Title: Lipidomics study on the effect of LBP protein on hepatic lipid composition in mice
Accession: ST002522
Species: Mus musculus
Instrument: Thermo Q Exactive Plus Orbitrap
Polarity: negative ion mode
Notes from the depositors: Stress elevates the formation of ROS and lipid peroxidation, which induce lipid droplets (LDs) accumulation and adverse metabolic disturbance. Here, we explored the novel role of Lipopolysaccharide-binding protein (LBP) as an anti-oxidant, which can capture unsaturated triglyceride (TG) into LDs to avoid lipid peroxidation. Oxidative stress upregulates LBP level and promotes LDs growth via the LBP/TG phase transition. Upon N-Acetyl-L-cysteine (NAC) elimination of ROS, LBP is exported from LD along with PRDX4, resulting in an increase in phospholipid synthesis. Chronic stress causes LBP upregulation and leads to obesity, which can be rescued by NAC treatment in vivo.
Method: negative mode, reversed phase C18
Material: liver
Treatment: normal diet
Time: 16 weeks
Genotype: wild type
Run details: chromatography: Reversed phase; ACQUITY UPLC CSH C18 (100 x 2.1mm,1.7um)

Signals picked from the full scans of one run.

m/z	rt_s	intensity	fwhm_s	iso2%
527.3915	1188	7.9e4	14	-
248.0546	1188	4.3e4	153	-
203.0906	1188	3.9e4	15	-
217.8636	1189	1.8e5	121	-
317.9632	1189	9.4e4	164	-
299.1843	1189	5.6e4	106	-
332.0155	1189	4.8e4	65	-
307.9343	1189	4.6e4	41	-
207.1008	1189	3.7e4	23	-
215.8666	1190	2.5e5	134	-
299.7702	1190	5.8e4	83	-
700.4773	1192	5.5e4	37	-
429.8568	1193	1.2e5	134	-
311.8253	1193	9.3e4	116	-
283.2259	1193	3.9e4	20	-
745.4798	1194	1.5e5	119	-
233.9285	1194	9.5e4	156	-
265.1545	1194	4.1e4	46	-
210.9499	1194	3.6e4	10	-
247.9809	1196	1.3e5	162	-
214.9496	1196	6.1e4	97	-
590.1795	1196	5.1e4	89	-
574.1739	1196	4.0e4	37	-
269.1377	1196	3.8e4	20	-
229.1788	1196	3.8e4	29	-
405.2653	1196	3.8e4	11	-
366.9029	1197	4.4e4	28	-
219.8606	1197	4.0e4	29	-
214.9887	1197	3.9e4	33	-
243.0855	1197	3.7e4	35	-
579.2384	1199	4.1e4	14	-
380.7918	1199	3.8e4	23	-
244.8174	1199	3.6e4	12	-
506.1280	1200	9.2e4	82	-
553.8360	1200	4.5e4	26	-
215.0681	1200	4.3e4	11	-
312.8685	1200	4.0e4	18	-
283.1529	1200	3.7e4	23	-
313.8635	1201	2.0e5	153	-
317.0796	1201	9.4e4	68	-
694.9527	1201	6.6e4	47	-
207.1008	1201	4.0e4	11	-
295.1893	1201	3.8e4	50	-
544.1809	1203	1.3e5	72	-
644.9563	1203	8.1e4	52	-
616.2208	1203	5.7e4	100	-
253.1426	1203	4.8e4	64	-
396.9580	1203	4.5e4	75	-
735.4506	1203	4.4e4	19	-
341.1944	1203	3.7e4	25	-
292.7712	1204	4.7e4	67	-
516.1861	1204	4.3e4	19	-
251.9805	1204	4.1e4	11	-
273.1326	1204	3.8e4	38	-
209.8319	1205	1.1e5	123	-
587.2364	1205	3.6e4	12	-
514.1597	1207	8.8e4	146	-
361.8700	1207	6.3e4	38	-
255.1219	1207	5.7e4	241	-
493.2387	1207	4.7e4	47	-
301.0386	1208	4.5e4	79	-
744.9492	1208	3.8e4	53	-
288.8565	1209	6.4e4	54	-
488.8252	1209	5.8e4	98	-
439.7815	1209	4.3e4	56	-
446.8468	1209	3.9e4	18	-
497.1641	1209	3.8e4	18	-
429.1478	1209	3.7e4	15	-
230.8979	1211	4.9e4	77	-
431.8537	1211	4.9e4	60	-
349.8439	1211	4.3e4	20	-
401.1200	1212	1.2e5	265	-
266.7624	1212	8.6e4	47	-
579.2382	1212	5.0e4	15	-
331.1741	1212	4.9e4	20	-
377.7081	1212	4.6e4	27	-
356.8438	1212	3.8e4	11	-
500.8235	1213	1.1e5	11	-
375.7111	1213	8.2e4	29	-
347.8464	1213	6.0e4	110	-
283.7763	1213	4.7e4	10	-
334.9535	1213	4.3e4	80	-
303.1428	1213	4.1e4	27	-
269.1375	1213	4.1e4	12	-
554.1133	1213	3.7e4	10	-
208.9529	1215	1.1e5	110	-
289.8884	1215	8.9e4	120	-
554.8370	1215	6.8e4	18	-
214.9494	1215	6.0e4	68	-
417.8307	1215	5.4e4	110	-
483.8208	1215	5.3e4	29	-
357.8755	1216	2.5e5	112	37
232.9294	1216	1.3e5	29	-
271.9193	1216	9.2e4	145	-
229.9354	1216	7.3e4	25	-
384.8942	1216	7.2e4	37	-
330.8652	1216	6.9e4	35	-
416.8439	1216	6.8e4	42	-
445.0702	1216	4.9e4	15	-
424.8307	1216	4.2e4	24	-
244.9297	1216	4.1e4	35	-
215.0676	1216	3.8e4	7	-
377.0832	1218	2.1e5	19	-
286.8595	1218	6.6e4	84	-
485.8145	1218	5.1e4	108	-
299.0000	1218	4.5e4	12	-
619.7948	1218	4.4e4	8	-
405.0778	1218	4.0e4	39	-
208.0633	1219	1.8e5	25	-
298.8852	1219	1.1e5	45	-
379.0800	1219	7.9e4	16	-
218.9814	1219	7.9e4	35	-
415.8334	1219	7.8e4	26	-
449.8104	1219	7.3e4	84	-
495.8470	1219	6.4e4	37	-
276.0503	1219	5.9e4	30	-
565.8309	1219	5.8e4	33	-
415.1068	1219	5.6e4	20	-
323.9070	1219	5.5e4	15	-
490.8208	1219	5.2e4	37	-
308.8677	1219	4.5e4	69	-
560.8049	1219	4.0e4	8	-
354.8466	1219	3.6e4	24	-
425.8625	1220	2.3e5	22	-
296.8881	1220	1.7e5	41	-
390.8672	1220	1.6e5	119	-
364.8752	1220	1.5e5	14	-
561.8368	1220	1.3e5	16	-
502.8467	1220	1.2e5	19	-
366.8724	1220	7.5e4	19	-
537.0942	1220	6.7e4	16	-
437.8914	1220	6.3e4	23	-
456.8105	1220	5.7e4	53	-
266.0197	1220	4.5e4	24	-
422.8337	1220	4.2e4	18	-
249.1476	1220	3.6e4	34	-
368.9052	1222	1.6e5	30	-
240.9268	1222	1.2e5	26	-
570.8342	1222	8.6e4	16	-
427.8598	1222	7.9e4	20	-
484.8310	1222	7.4e4	19	-
480.8365	1222	6.3e4	18	-
452.8821	1222	5.5e4	20	-
595.8557	1222	5.4e4	14	-
524.7973	1222	5.1e4	12	-
391.8941	1222	5.1e4	19	-
699.8081	1222	4.6e4	8	-
551.8088	1222	4.6e4	24	-
558.8076	1222	4.5e4	14	-
633.8187	1222	4.4e4	18	-
455.8594	1222	4.3e4	23	-
687.7832	1222	4.3e4	8	-
513.0571	1222	4.0e4	11	-
257.2102	1222	3.7e4	8	-
493.8497	1223	1.6e5	20	-
500.8495	1223	1.6e5	19	-
636.8242	1223	1.1e5	25	-
434.8594	1223	8.8e4	18	-
497.8443	1223	8.4e4	18	-
228.9010	1223	7.5e4	16	-
706.8084	1223	6.8e4	19	-
364.7306	1223	6.1e4	14	-
496.7514	1223	5.8e4	57	-
563.8343	1223	5.8e4	8	-
365.9097	1223	5.7e4	18	-
527.8678	1223	5.4e4	23	-
231.0028	1223	5.1e4	142	-
451.8651	1223	4.9e4	19	-
562.1460	1223	4.7e4	10	-
322.8915	1223	4.5e4	12	-
586.6855	1224	1.9e5	16	-
587.6870	1224	1.9e5	12	-
568.8373	1224	1.7e5	16	-
432.8623	1224	1.5e5	15	-
394.8504	1224	1.1e5	10	-
526.8511	1224	1.0e5	18	-
697.8111	1224	8.5e4	18	-
638.8213	1224	7.9e4	18	-
519.8522	1224	7.2e4	44	-
453.9378	1224	6.9e4	44	-
381.9561	1224	6.8e4	22	-
383.8780	1224	6.7e4	16	-
270.7988	1224	6.6e4	12	-
303.9111	1224	6.1e4	31	-
272.7960	1224	6.1e4	12	-
388.1154	1224	5.8e4	27	-
598.8121	1224	5.7e4	12	-
505.8785	1224	5.6e4	16	-
369.9039	1224	5.6e4	38	-
336.8920	1224	5.6e4	11	-
316.0341	1224	5.3e4	113	-
266.9083	1224	5.2e4	7	-
664.8255	1224	5.1e4	8	-
214.9523	1224	4.9e4	15	-
626.7946	1224	4.7e4	11	-
523.8467	1224	4.0e4	8	-
517.7968	1224	4.0e4	28	-
605.0820	1224	3.9e4	11	-
652.8005	1224	3.9e4	10	-
444.8879	1226	2.2e5	29	-
308.9141	1226	2.0e5	26	-
404.8790	1226	1.9e5	16	-
376.9009	1226	1.7e5	28	-
341.1065	1226	1.4e5	25	-
534.8259	1226	1.3e5	18	-
392.8536	1226	1.3e5	10	-
538.8564	1226	8.6e4	30	-
334.8952	1226	8.6e4	22	-
470.8693	1226	8.1e4	26	-
606.8436	1226	6.7e4	36	-
670.8012	1226	6.5e4	26	-
552.8181	1226	6.3e4	19	-
375.8756	1226	5.9e4	21	-
540.8535	1226	5.5e4	14	-
742.8168	1226	5.3e4	8	-
324.8666	1226	5.1e4	7	-
774.7960	1226	5.0e4	10	-
338.8909	1226	4.3e4	10	-
769.7958	1226	3.6e4	5	-
523.0862	1227	1.4e5	18	-
412.8495	1227	1.2e5	72	-
629.8244	1227	1.0e5	21	-
458.8640	1227	9.5e4	18	-
443.8626	1227	8.5e4	19	-
362.7339	1227	8.2e4	16	-
772.7969	1227	7.7e4	31	-
511.8492	1227	7.7e4	22	-
459.8812	1227	5.9e4	16	-
472.8664	1227	5.7e4	16	-
214.9923	1227	4.7e4	22	-
1092.2984	1227	4.6e4	38	-
409.0935	1227	4.1e4	8	-
1090.3003	1227	3.8e4	15	-
594.8385	1229	1.6e5	12	-
469.0182	1229	1.6e5	21	-
401.9228	1229	1.4e5	31	-
406.8778	1229	1.1e5	22	-
620.8058	1229	9.9e4	18	-
265.9488	1229	8.1e4	29	-
396.8488	1229	5.4e4	8	-
548.8237	1229	4.5e4	14	-
469.9106	1230	1.5e5	23	-
333.9357	1230	1.4e5	26	-
398.8520	1230	1.2e5	29	-
504.8800	1230	1.2e5	25	-
704.8110	1230	1.1e5	30	-
674.8302	1230	8.1e4	11	-
655.8274	1230	7.6e4	8	-
596.8366	1230	6.4e4	14	-
842.7836	1230	4.8e4	11	-
983.7820	1230	4.8e4	14	-
688.7935	1230	4.5e4	19	-
710.8217	1230	3.9e4	8	-
575.8603	1231	2.3e5	19	-
643.8475	1231	1.8e5	23	-
537.8987	1231	1.7e5	15	-
784.8257	1231	1.3e5	23	-
466.8388	1231	1.2e5	22	-
611.8581	1231	1.1e5	25	-
602.8139	1231	9.9e4	22	-
840.7842	1231	9.0e4	16	-
588.8208	1231	8.6e4	23	-
452.8452	1231	7.0e4	12	-
579.8378	1231	6.6e4	8	-
765.7982	1231	5.9e4	14	-
443.8944	1231	5.8e4	11	-
528.8487	1231	5.7e4	18	-
215.0664	1231	5.6e4	12	-
707.8398	1233	2.4e5	27	-
775.8272	1233	1.6e5	23	-
711.8343	1233	1.6e5	18	-
605.8851	1233	1.4e5	22	-
673.8673	1233	1.2e5	26	-
747.8319	1233	1.2e5	20	-
475.8834	1233	1.2e5	29	-
843.8142	1233	1.2e5	19	-
543.8705	1233	1.2e5	19	-
986.7879	1233	1.2e5	22	-
679.8447	1233	1.1e5	20	-
724.7954	1233	8.4e4	12	-
738.7878	1233	7.0e4	29	-
569.8453	1233	5.4e4	18	-
856.7661	1233	4.6e4	16	-
549.8603	1233	4.3e4	15	-
272.2294	1233	4.0e4	11	-
726.8732	1234	1.1e5	16	-
1054.7756	1234	8.2e4	18	-
737.7954	1234	6.3e4	14	-
723.8137	1234	5.8e4	31	-
358.9562	1234	4.7e4	10	-
991.8037	1234	4.6e4	11	-
838.7809	1234	4.2e4	10	-
918.8008	1235	1.9e5	18	-
735.8291	1235	1.1e5	18	-
496.9459	1235	8.7e4	26	-
698.8645	1235	8.1e4	18	-
1058.7856	1235	7.7e4	22	-
520.8324	1235	7.3e4	19	-
564.9330	1235	6.1e4	22	-
652.8667	1235	4.8e4	12	-
501.8834	1235	4.0e4	18	-
766.8508	1237	1.1e5	16	-
815.8184	1237	1.1e5	14	-
920.8005	1237	9.1e4	16	-
906.8341	1237	8.2e4	14	-
1122.7633	1237	7.8e4	12	-
499.9143	1237	7.4e4	27	-
855.8294	1237	7.4e4	26	-
877.8244	1237	7.3e4	20	-
469.8948	1237	6.3e4	19	-
729.8472	1237	6.3e4	9	-
732.8154	1237	6.0e4	23	-
867.8013	1237	5.8e4	18	-
695.8533	1237	5.5e4	9	-
744.8580	1237	5.3e4	21	-
685.8328	1237	4.4e4	15	-
720.7892	1237	4.2e4	15	-
1064.8039	1238	1.9e5	16	-
990.8001	1238	1.4e5	19	-
1080.7777	1238	1.0e5	15	-
1132.7907	1238	1.0e5	15	-
886.7737	1238	9.9e4	16	-
674.8566	1238	9.2e4	19	-
494.6142	1238	8.8e4	33	-
871.8049	1238	8.6e4	20	-
492.6136	1238	7.1e4	8	-
732.8558	1238	6.7e4	9	-
831.8283	1238	6.4e4	9	-
915.7942	1238	5.9e4	16	-
749.8305	1238	5.2e4	10	-
249.8060	1238	4.6e4	12	-
458.8774	1239	2.2e5	26	-
934.7843	1239	2.1e5	18	-
944.8048	1239	1.9e5	18	-
1012.7910	1239	1.6e5	15	-
861.8456	1239	1.5e5	16	-
572.8488	1239	1.5e5	45	-
1002.7704	1239	1.4e5	18	-
758.8627	1239	1.4e5	14	-
1006.7736	1239	1.4e5	18	-
828.8228	1239	1.3e5	20	-
779.8205	1239	1.2e5	26	-
852.8125	1239	1.1e5	16	-
393.8912	1239	1.0e5	36	-
583.8806	1239	9.8e4	30	-
950.7586	1239	9.1e4	22	-
912.7865	1239	8.9e4	22	-
882.7701	1239	8.8e4	20	-
847.8074	1239	8.3e4	23	-
343.9925	1239	8.1e4	25	-
797.8337	1239	8.0e4	9	-
902.8254	1239	7.5e4	9	-
799.8117	1239	6.7e4	19	-
868.7932	1239	6.5e4	15	-
484.8675	1239	6.1e4	19	-
944.7454	1239	5.3e4	31	-
771.8641	1239	5.1e4	12	-
433.8965	1239	4.4e4	27	-
854.8252	1241	2.5e5	19	-
702.8739	1241	2.2e5	22	-
594.8517	1241	1.9e5	16	-
760.8371	1241	1.5e5	14	-
392.8931	1241	1.2e5	34	-
690.8749	1241	1.2e5	15	-
818.7861	1241	1.1e5	23	-
834.8380	1241	1.0e5	12	-
656.8139	1241	1.0e5	34	-
826.8496	1241	9.9e4	11	-
1070.7568	1241	9.7e4	19	-
896.8090	1241	8.8e4	15	-
250.9629	1241	7.9e4	25	-
763.8415	1241	6.8e4	13	-
1064.7408	1241	6.5e4	15	-
632.9204	1241	5.9e4	26	-
470.8918	1241	5.8e4	16	-
1018.7461	1241	5.8e4	11	-
996.7573	1241	5.8e4	26	-
883.8065	1241	5.6e4	7	-
878.8211	1241	5.5e4	13	-
866.7965	1242	2.0e5	22	-
922.8125	1242	1.9e5	22	-
938.7869	1242	1.8e5	18	-
792.7910	1242	1.3e5	20	-
838.8470	1242	1.1e5	18	-
824.8054	1242	1.1e5	25	-
599.8530	1242	9.8e4	23	-
606.8686	1242	9.8e4	18	-
1074.7589	1242	8.4e4	15	-
848.8067	1242	7.9e4	30	-
911.8008	1242	7.8e4	25	-
980.7744	1242	7.4e4	20	-
800.8019	1242	7.4e4	22	-
764.8431	1242	7.3e4	16	-
721.8602	1242	6.9e4	5	-
360.9718	1242	6.4e4	31	-
655.8264	1242	6.4e4	14	-
668.8399	1242	6.4e4	26	-
826.8106	1242	5.9e4	14	-
873.8097	1242	5.2e4	12	-
872.8002	1242	4.7e4	16	-
